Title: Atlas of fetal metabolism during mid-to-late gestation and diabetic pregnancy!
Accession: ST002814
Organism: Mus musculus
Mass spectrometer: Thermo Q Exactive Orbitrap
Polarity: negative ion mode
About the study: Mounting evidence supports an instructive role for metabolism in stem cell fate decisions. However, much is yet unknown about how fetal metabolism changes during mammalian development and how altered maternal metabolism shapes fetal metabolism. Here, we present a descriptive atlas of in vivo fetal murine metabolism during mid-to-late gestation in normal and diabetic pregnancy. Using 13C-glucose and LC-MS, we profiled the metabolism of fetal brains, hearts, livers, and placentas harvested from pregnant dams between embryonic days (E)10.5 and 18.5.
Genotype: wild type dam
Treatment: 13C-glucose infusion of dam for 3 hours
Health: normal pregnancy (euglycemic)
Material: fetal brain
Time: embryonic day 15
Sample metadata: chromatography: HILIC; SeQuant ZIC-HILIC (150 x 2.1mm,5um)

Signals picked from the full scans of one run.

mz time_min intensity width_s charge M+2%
103.013 2.66 1.1e4 19 - -
151.049 2.71 1.6e5 28 1 -
197.021 2.71 5.7e4 35 - -
116.958 2.71 5.1e4 314 - -
184.986 2.71 3.2e4 64 - -
166.075 2.71 2.9e4 60 - -
421.166 2.71 1.6e4 73 - -
161.080 2.71 1.4e4 35 - -
125.023 2.71 1.2e4 51 - -
177.021 2.77 1.4e5 32 1 -
206.045 2.77 1.3e5 140 - -
250.035 2.77 1.0e5 150 - -
228.050 2.77 6.7e4 38 - -
184.966 2.77 6.6e4 89 - -
137.034 2.77 5.4e4 45 - -
290.028 2.77 3.3e4 74 - -
199.016 2.77 3.0e4 22 - -
355.096 2.77 2.4e4 67 - -
343.061 2.77 2.4e4 48 - -
192.032 2.77 2.3e4 48 - -
151.005 2.77 1.9e4 38 - -
231.060 2.77 1.6e4 32 - -
206.948 2.77 1.6e4 64 - -
156.941 2.77 1.3e4 54 - -
188.055 2.82 1.2e5 73 1 -
113.034 2.82 7.7e4 29 - -
182.971 2.82 7.3e4 32 - -
122.966 2.82 6.7e4 137 - -
217.118 2.82 6.2e4 51 - -
188.938 2.82 4.3e4 74 - -
187.107 2.82 2.7e4 73 - -
312.009 2.82 2.5e4 67 - -
228.930 2.82 1.9e4 64 - -
277.118 2.82 1.9e4 64 - -
211.036 2.82 1.8e4 35 - -
209.089 2.82 1.7e4 60 - -
255.046 2.82 1.4e4 22 - -
411.087 2.82 1.4e4 22 - -
288.056 2.82 1.2e4 45 - -
212.022 2.82 1.2e4 25 - -
235.952 2.82 1.2e4 45 - -
377.140 2.88 3.8e4 147 - -
99.007 2.88 3.2e4 89 - -
215.046 2.88 3.0e4 153 - -
140.976 2.88 2.8e4 86 - -
272.017 2.88 2.5e4 79 - -
138.054 2.88 2.3e4 54 - -
204.912 2.88 2.3e4 70 - -
89.050 2.88 2.2e4 45 - -
230.138 2.88 2.0e4 48 - -
138.940 2.88 1.9e4 86 - -
314.134 2.88 1.7e4 48 - -
173.956 2.88 1.6e4 73 - -
210.043 2.88 1.6e4 29 - -
158.117 2.88 1.4e4 45 - -
174.953 2.88 1.2e4 25 - -
226.952 2.88 1.1e4 77 - -
217.002 2.93 1.8e5 41 1 31
182.954 2.93 8.6e4 166 - -
220.935 2.93 3.2e4 115 - -
160.096 2.93 2.6e4 54 - -
88.047 2.93 1.8e4 54 - -
410.040 2.93 1.5e4 80 - -
191.065 2.93 1.5e4 35 - -
229.053 2.93 1.4e4 29 - -
361.149 2.93 1.3e4 22 - -
133.990 2.98 1.4e5 29 - -
182.956 2.98 1.0e5 73 - -
290.061 2.98 5.6e4 35 - -
197.962 2.98 4.1e4 25 - -
162.021 2.98 3.2e4 38 - -
135.028 2.98 2.8e4 77 - -
397.171 2.98 2.7e4 25 - -
186.148 2.98 2.7e4 45 - -
460.191 2.98 2.6e4 19 - -
167.044 2.98 2.2e4 45 - -
164.985 2.98 2.1e4 19 - -
182.949 2.98 1.9e4 118 - -
199.959 2.98 1.6e4 16 - -
294.145 2.98 1.2e4 35 - -
188.155 2.98 1.2e4 32 - -
227.066 3.03 1.6e5 32 1 -
158.044 3.03 6.0e4 48 - -
243.133 3.03 4.7e4 108 - -
223.074 3.03 3.7e4 45 - -
252.086 3.03 3.6e4 45 - -
263.043 3.03 2.7e4 22 - -
119.070 3.03 2.5e4 25 - -
167.052 3.03 2.5e4 251 - -
152.045 3.03 2.2e4 35 - -
249.048 3.03 2.1e4 25 - -
136.997 3.03 1.5e4 16 - -
224.066 3.03 1.4e4 35 - -
465.196 3.03 1.3e4 16 - -
265.040 3.03 1.2e4 16 - -
446.175 3.08 1.7e5 29 1 8
182.987 3.08 6.9e4 16 - -
255.087 3.08 3.9e4 45 - -
218.133 3.08 3.5e4 23 - -
182.929 3.08 3.4e4 54 - -
436.112 3.08 3.1e4 35 - -
284.087 3.08 2.4e4 38 - -
445.076 3.08 1.2e4 19 - -
186.039 3.14 4.5e4 35 - -
309.111 3.14 3.9e4 54 - -
215.102 3.14 3.5e4 58 - -
149.045 3.14 3.3e4 45 - -
182.946 3.14 3.1e4 45 - -
310.114 3.14 2.8e4 38 - -
222.076 3.14 2.5e4 54 - -
281.088 3.14 2.3e4 38 - -
166.080 3.14 2.2e4 32 - -
218.058 3.14 2.1e4 48 - -
218.120 3.14 1.9e4 38 - -
138.986 3.14 1.7e4 118 - -
100.039 3.14 1.7e4 86 - -
163.070 3.19 1.1e5 42 1 12
103.997 3.19 8.5e4 437 - -
262.066 3.19 7.3e4 42 - -
218.113 3.19 6.2e4 54 - -
146.080 3.19 5.2e4 48 - -
254.079 3.19 4.3e4 38 - -
171.076 3.19 2.2e4 118 - -
182.976 3.19 2.0e4 48 - -
320.894 3.19 1.5e4 70 - -
704.390 3.19 1.5e4 32 - -
278.040 3.19 1.4e4 35 - -
262.143 3.19 1.3e4 67 - -
281.097 3.24 2.2e5 42 - -
400.052 3.24 8.6e4 39 - -
218.138 3.24 7.3e4 39 - -
163.016 3.24 7.0e4 29 - -
261.042 3.24 4.7e4 48 - -
451.171 3.24 3.8e4 45 - -
179.033 3.24 3.8e4 32 - -
298.912 3.24 3.3e4 118 - -
445.197 3.24 3.2e4 36 - -
182.044 3.24 3.1e4 35 - -
136.990 3.24 2.5e4 35 - -
336.897 3.24 2.2e4 144 - -
182.942 3.24 1.6e4 48 - -
237.054 3.24 1.5e4 26 - -
346.047 3.24 1.4e4 29 - -
392.118 3.24 1.3e4 23 - -
111.031 3.24 1.3e4 16 - -
392.066 3.30 1.4e5 38 1 -
322.075 3.30 1.1e5 48 - -
215.066 3.30 7.6e4 48 1 16
459.193 3.30 3.9e4 39 - -
456.233 3.30 3.7e4 38 - -
208.027 3.30 3.3e4 29 - -
256.058 3.30 3.3e4 45 - -
259.013 3.30 1.9e4 45 - -
86.023 3.30 1.9e4 105 - -
244.098 3.30 1.8e4 45 - -
112.039 3.30 1.7e4 112 - -
136.006 3.30 1.5e4 19 - -
481.175 3.30 1.2e4 16 - -
344.057 3.30 1.2e4 19 - -
444.200 3.30 1.2e4 16 - -
72.968 3.30 1.2e4 64 - -
137.985 3.30 1.2e4 48 - -
212.001 3.35 1.4e5 19 - -
429.189 3.35 9.6e4 45 1 -
90.017 3.35 8.7e4 35 - -
218.068 3.35 7.1e4 29 - -
218.091 3.35 6.9e4 54 - -
202.070 3.35 5.6e4 89 - -
182.986 3.35 5.4e4 13 - -
132.011 3.35 5.0e4 39 - -
137.939 3.35 3.6e4 266 - -
266.088 3.35 2.3e4 38 - -
399.056 3.35 1.9e4 36 - -
184.968 3.35 1.8e4 64 - -
166.064 3.35 1.7e4 111 - -
256.076 3.35 1.5e4 35 - -
71.048 3.35 1.5e4 39 - -
407.144 3.35 1.4e4 29 - -
257.923 3.35 1.3e4 80 - -
144.028 3.40 8.7e4 42 1 -
194.904 3.40 6.1e4 16 - -
183.030 3.40 4.3e4 19 - -
218.190 3.40 3.4e4 19 - -
321.079 3.40 3.4e4 45 - -
219.100 3.40 2.9e4 48 - -
182.979 3.40 2.8e4 80 - -
218.123 3.40 2.1e4 39 - -
282.101 3.40 2.1e4 48 - -
363.139 3.40 1.8e4 16 - -
344.144 3.40 1.8e4 61 - -
207.086 3.40 1.7e4 38 - -
401.053 3.40 1.4e4 32 - -
195.032 3.40 1.3e4 16 - -
151.011 3.40 1.2e4 13 - -
73.028 3.46 9.5e4 74 - -
180.040 3.46 7.3e4 38 - -
180.032 3.46 6.7e4 54 - -
218.016 3.46 4.5e4 35 - -
409.181 3.46 3.5e4 32 - -
218.116 3.46 2.7e4 45 - -
